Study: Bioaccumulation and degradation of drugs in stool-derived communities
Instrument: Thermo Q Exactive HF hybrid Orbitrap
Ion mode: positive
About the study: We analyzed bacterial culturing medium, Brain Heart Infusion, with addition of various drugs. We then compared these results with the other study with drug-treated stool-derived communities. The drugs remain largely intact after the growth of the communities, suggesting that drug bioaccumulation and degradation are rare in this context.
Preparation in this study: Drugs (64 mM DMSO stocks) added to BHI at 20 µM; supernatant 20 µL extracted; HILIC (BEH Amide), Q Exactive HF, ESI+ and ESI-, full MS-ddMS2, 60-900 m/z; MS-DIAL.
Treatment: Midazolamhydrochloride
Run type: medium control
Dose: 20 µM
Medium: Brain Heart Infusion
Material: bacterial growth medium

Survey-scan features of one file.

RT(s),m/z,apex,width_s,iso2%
20,72.081,4.2e6,2,-
20,464.723,2.7e6,1,18
20,115.123,2.7e6,1,-
20,140.962,2.4e6,1,-
20,233.915,2.1e6,1,-
20,211.200,2.1e6,1,-
20,111.969,2.0e6,1,-
20,235.913,1.9e6,1,-
20,142.959,1.8e6,2,-
20,144.138,1.6e6,1,-
20,110.522,1.6e6,2,-
20,145.954,1.5e6,2,-
20,286.891,1.4e6,2,-
20,313.144,1.4e6,4,-
20,366.798,1.3e6,1,-
20,144.975,1.2e6,1,-
20,137.107,1.2e6,1,-
20,145.979,1.2e6,2,-
20,156.150,1.1e6,1,-
20,143.154,1.1e6,1,-
20,208.191,9.7e5,1,-
20,259.894,9.0e5,1,-
20,130.098,8.0e5,1,-
20,145.015,7.8e5,1,-
20,95.974,7.4e5,3,-
20,334.807,6.9e5,1,-
20,462.727,6.3e5,1,-
20,112.076,6.2e5,1,-
20,147.977,6.0e5,2,-
20,314.849,5.5e5,2,-
20,212.074,5.4e5,2,-
20,368.794,5.3e5,2,-
20,114.964,5.1e5,2,-
20,163.991,4.8e5,3,-
20,338.803,4.8e5,1,-
20,171.113,4.1e5,2,-
20,197.129,3.8e5,2,-
20,300.897,3.8e5,1,-
20,142.956,3.7e5,2,-
21,359.819,4.5e6,2,-
21,285.893,3.9e6,2,-
21,86.097,3.5e6,2,-
21,336.803,2.8e6,2,-
21,326.920,2.7e6,3,-
21,118.065,2.7e6,8,-
21,505.749,2.2e6,2,-
21,223.988,2.0e6,12,-
21,303.904,1.9e6,2,-
21,405.824,1.7e6,2,-
21,364.798,1.7e6,2,-
21,72.938,1.6e6,2,-
21,128.951,1.2e6,2,-
21,188.979,1.0e6,7,-
21,100.932,9.9e5,2,-
21,144.989,9.9e5,2,-
21,332.911,9.8e5,2,-
21,291.885,9.4e5,2,-
21,144.950,9.0e5,1,-
21,116.972,7.1e5,1,-
21,582.657,7.0e5,1,-
21,130.966,6.6e5,3,-
21,125.972,6.3e5,3,-
21,304.902,6.0e5,1,-
21,437.814,5.3e5,2,-
21,98.962,5.0e5,3,-
21,210.058,4.9e5,2,-
21,112.956,4.8e5,1,-
21,623.684,4.2e5,1,-
21,70.066,4.2e5,5,-
21,114.956,4.0e5,1,-
21,403.829,4.0e5,2,-
21,437.796,3.9e5,2,-
21,96.972,3.8e5,2,-
21,108.518,3.3e5,4,-
21,180.159,1.2e6,14,-
21,708.512,1.1e6,2,-
21,548.504,9.8e5,2,-
21,142.991,9.2e5,5,-
21,327.918,8.6e5,2,-
21,137.000,6.7e5,7,-
21,377.829,6.2e5,2,-
21,185.983,4.2e5,5,-
21,163.965,3.8e5,3,-
21,143.981,3.5e5,4,-
21,196.048,3.3e5,3,-
21,692.345,2.0e6,2,53
21,680.480,1.6e6,2,-
21,166.098,1.5e6,3,-
21,663.453,9.5e5,2,-
21,107.071,9.1e5,13,-
21,536.165,9.0e5,2,-
21,433.819,8.5e5,2,-
21,65.488,5.1e5,2,-
21,313.929,4.4e5,2,-
21,177.980,4.2e5,3,-
22,119.086,1.2e6,2,-
22,129.959,6.9e5,7,-
22,355.876,6.1e5,2,-
22,400.845,5.9e5,2,-
22,228.007,5.2e5,4,-
22,279.159,4.8e5,4,-
22,391.284,4.1e5,2,-
22,419.315,3.7e5,3,-
22,654.331,3.4e5,2,-
22,200.996,3.3e6,12,-
22,488.194,1.7e6,2,-
22,490.192,9.5e5,2,-
22,96.310,7.3e5,2,-
22,201.991,7.1e5,3,-
22,96.312,5.3e5,2,-
22,209.946,4.7e5,4,-
23,614.464,4.8e6,2,-
23,605.392,3.2e6,2,-
23,205.144,2.0e6,2,-
23,125.071,1.7e6,3,-
23,358.201,1.4e6,2,-
23,477.365,1.4e6,2,-
23,207.138,1.0e6,2,-
23,135.081,7.3e5,3,-
23,460.310,7.2e5,2,-
23,630.459,5.7e5,2,-
23,91.055,5.2e5,4,-
23,207.124,4.7e5,2,-
23,218.154,3.5e5,4,-
23,149.060,3.3e5,4,-
23,87.044,4.0e6,2,-
23,338.342,3.5e6,2,-
23,177.112,1.9e6,2,-
23,226.180,1.4e6,1,-
23,586.432,1.3e6,1,-
23,602.427,7.2e5,2,-
23,220.170,6.6e5,2,-
23,158.154,5.7e5,4,-
23,421.251,5.7e5,2,-
23,188.128,4.8e5,2,-
23,384.347,4.8e5,4,-
23,220.133,4.3e5,2,-
23,230.175,4.2e5,3,-
23,209.154,3.4e5,2,-
23,200.165,3.3e5,3,-
23,559.165,3.6e6,2,-
23,600.192,3.0e6,2,-
23,179.154,2.5e6,2,-
23,130.050,2.2e6,2,-
23,454.262,2.1e6,2,-
23,500.267,2.0e6,2,-
23,248.148,1.9e6,2,-
23,213.139,1.8e6,2,-
23,381.297,1.2e6,1,-
23,239.128,1.2e6,2,-
23,217.107,1.1e6,2,-
23,380.337,8.7e5,2,-
23,165.139,7.8e5,2,-
23,602.193,7.7e5,2,-
23,163.075,7.7e5,2,-
23,140.107,7.2e5,4,-
23,393.220,7.0e5,2,-
24,386.275,4.3e6,1,-
24,172.956,3.1e6,2,-
24,234.132,2.5e6,2,-
24,359.316,2.1e6,2,-
24,224.012,2.0e6,7,-
24,426.230,2.0e6,2,-
24,592.390,2.0e6,2,-
24,135.092,1.6e6,2,-
24,250.165,1.6e6,2,-
24,472.236,1.4e6,2,47
24,369.246,1.3e6,2,-
24,188.000,1.1e6,2,-
24,174.953,9.9e5,2,-
24,169.977,9.8e5,7,-
24,313.273,9.4e5,2,-
24,151.123,9.3e5,2,-
24,178.123,8.6e5,2,-
24,213.983,8.6e5,2,-
24,376.342,7.4e5,2,-
24,147.113,7.1e5,5,-
24,175.119,6.8e5,4,-
24,131.930,4.5e5,2,-
24,429.214,3.6e5,2,-
24,92.037,3.4e5,4,-
24,331.284,4.5e6,3,-
24,531.134,3.8e6,2,15
24,355.284,3.2e6,2,-
24,572.160,3.0e6,2,29
24,373.295,2.9e6,2,-
24,395.277,2.5e6,2,-
24,222.185,2.3e6,2,-
24,348.311,1.6e6,2,-
25,311.185,2.6e6,2,-
25,401.240,1.9e6,1,-
25,151.075,1.9e6,2,-
25,119.086,1.5e6,2,-
25,229.134,1.2e6,2,-
25,164.107,9.1e5,2,-
25,64.016,8.2e5,3,-
25,150.091,8.0e5,3,-
25,262.074,6.9e5,2,-
25,236.128,6.6e5,1,-
25,740.290,4.8e6,1,-
